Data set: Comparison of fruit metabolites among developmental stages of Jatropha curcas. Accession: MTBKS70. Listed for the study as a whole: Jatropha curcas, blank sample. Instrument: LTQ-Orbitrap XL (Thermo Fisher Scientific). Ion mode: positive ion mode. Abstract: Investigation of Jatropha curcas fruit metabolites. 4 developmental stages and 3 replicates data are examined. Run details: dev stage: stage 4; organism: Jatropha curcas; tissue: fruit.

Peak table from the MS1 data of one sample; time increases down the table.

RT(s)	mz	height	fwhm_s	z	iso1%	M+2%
374	315.129	3.7e4	15	-	-	-
374	114.055	3.3e4	8	-	-	-
374	541.615	3.3e4	24	-	-	-
376	204.082	3.5e5	10	-	-	-
376	192.087	2.7e5	10	-	-	-
376	371.077	2.6e5	10	-	-	-
376	242.043	2.5e5	6	-	-	-
376	123.065	1.7e5	10	-	-	-
376	204.096	1.6e5	8	-	-	-
376	158.081	1.2e5	10	-	-	-
376	551.140	8.1e4	8	-	-	-
376	357.097	7.6e4	8	-	-	-
376	148.097	6.7e4	10	-	-	-
376	295.103	5.7e4	20	-	-	-
376	134.056	5.7e4	6	-	-	-
376	130.526	3.7e4	10	-	-	-
376	475.166	3.3e4	11	-	-	-
377	263.017	3.1e5	8	-	-	-
377	429.082	2.2e5	8	1	14	-
377	105.055	1.6e5	10	-	-	-
377	207.050	1.6e5	8	-	-	-
377	204.079	9.7e4	12	-	-	-
377	161.045	9.4e4	8	-	-	-
377	351.069	9.0e4	8	-	-	-
377	200.044	8.7e4	13	-	-	-
377	277.014	7.6e4	15	-	-	-
377	242.087	7.4e4	7	-	-	-
377	330.140	6.5e4	12	-	-	-
377	229.130	6.3e4	7	-	-	-
377	225.061	6.1e4	7	-	-	-
377	353.085	4.3e4	10	-	-	-
377	511.106	4.3e4	10	-	-	-
377	829.394	4.1e4	10	-	-	-
377	605.133	3.5e4	7	-	-	-
379	478.177	2.9e5	7	-	-	-
379	332.145	1.3e5	7	-	-	-
379	818.915	1.2e5	18	-	-	-
379	253.627	1.2e5	7	-	-	-
379	637.141	9.7e4	20	-	-	-
379	497.091	8.1e4	13	-	-	-
